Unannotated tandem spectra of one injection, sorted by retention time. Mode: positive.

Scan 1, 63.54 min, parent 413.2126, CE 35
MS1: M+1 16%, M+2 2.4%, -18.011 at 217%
strong (>30%): 395.3067
medium (5-30%): 301.1502 319.2298 337.1601 338.9639 348.2381 349.2309 351.3374 352.8965 367.2593 371.8712 381.3742 390.4700 394.4312 403.9457 404.7615
weak (<5%): 163.1454 227.2159 253.1699 257.1431 357.4197 387.6961

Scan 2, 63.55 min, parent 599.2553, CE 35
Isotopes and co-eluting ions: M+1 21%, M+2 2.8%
strong (>30%): 567.2126
medium (5-30%): 437.2166 491.2345 549.2254 581.3908
weak (<5%): 257.2140 387.1727 469.2737 523.3307

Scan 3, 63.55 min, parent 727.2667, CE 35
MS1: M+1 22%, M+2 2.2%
strong (>30%): 709.3078
medium (5-30%): 579.3282 708.4916
weak (<5%): 633.2744

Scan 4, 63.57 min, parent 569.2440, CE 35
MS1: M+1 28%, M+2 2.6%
strong (>30%): 421.2981
medium (5-30%): 420.3879 439.2210 493.2020 551.4551

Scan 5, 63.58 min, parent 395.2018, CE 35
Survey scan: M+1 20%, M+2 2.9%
strong (>30%): 273.2639 307.1762 319.2212 351.3204 363.0880
medium (5-30%): 229.0316 235.1841 245.2560 263.2812 275.2320 289.2176 291.2804 323.1458 377.3387
weak (<5%): 333.3018

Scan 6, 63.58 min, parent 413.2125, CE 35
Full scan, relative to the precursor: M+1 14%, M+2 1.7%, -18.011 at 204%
strong (>30%): 348.2995 395.3463 404.1881
medium (5-30%): 130.9132 156.9001 162.8899 264.9388 275.3168 283.2646 291.3205 296.9276 301.2516 325.2240 327.3831 328.1237 351.2041 352.1718 381.4483 383.8816 385.0937 390.4186 394.4410

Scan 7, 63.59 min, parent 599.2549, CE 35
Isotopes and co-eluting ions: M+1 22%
strong (>30%): 567.1815
medium (5-30%): 437.2919 491.2855 581.3811
weak (<5%): 523.4020

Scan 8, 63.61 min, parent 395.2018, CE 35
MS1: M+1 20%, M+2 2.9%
strong (>30%): 273.2033 274.1960 307.1089 308.2379 319.1769 320.2786 352.2194 363.0822 364.2041
medium (5-30%): 235.2382 236.1965 245.2672 246.2891 275.2569 289.2984 291.2392 292.2512 323.2719 324.3035 351.3217 377.3343 378.4290

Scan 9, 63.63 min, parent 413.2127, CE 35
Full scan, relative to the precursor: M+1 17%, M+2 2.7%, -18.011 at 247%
strong (>30%): 395.3296
medium (5-30%): 309.1339 311.2279 348.2424 367.2375 372.2472 381.3545 385.2846 390.0169 404.2610
weak (<5%): 154.0536 273.2175 314.1572 339.2697 343.7937 344.7813 363.7931 396.0956

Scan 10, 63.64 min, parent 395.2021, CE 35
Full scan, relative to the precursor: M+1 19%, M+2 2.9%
strong (>30%): 274.2137 307.2230 308.2828 319.1973 320.3212 352.3375 363.1456 364.1739
medium (5-30%): 235.1952 236.2922 273.2383 276.3145 289.2663 290.2682 291.1412 292.2316 323.3694 324.2731 351.2817 377.2678 378.3802
weak (<5%): 229.0872

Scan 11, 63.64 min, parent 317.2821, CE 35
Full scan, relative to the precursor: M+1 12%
strong (>30%): 281.2531 299.2219
medium (5-30%): 263.3192
weak (<5%): 251.1566

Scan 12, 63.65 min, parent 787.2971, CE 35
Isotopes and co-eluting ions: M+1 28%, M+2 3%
strong (>30%): 657.2665 658.3079
medium (5-30%): 563.2874 581.2258 582.3151 639.3179 640.3682 711.1934
weak (<5%): 564.2933 769.3765

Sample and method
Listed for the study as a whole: Petroselinum crispum, blank sample
Acquired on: LTQ-FT (Thermo Fisher Scientific)
Run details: treatment: cultivation shelf grown, 15N labeled; cultivar: Paramount; organism: Petroselinum crispum
Data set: LC-MS analysis of parsley
Repository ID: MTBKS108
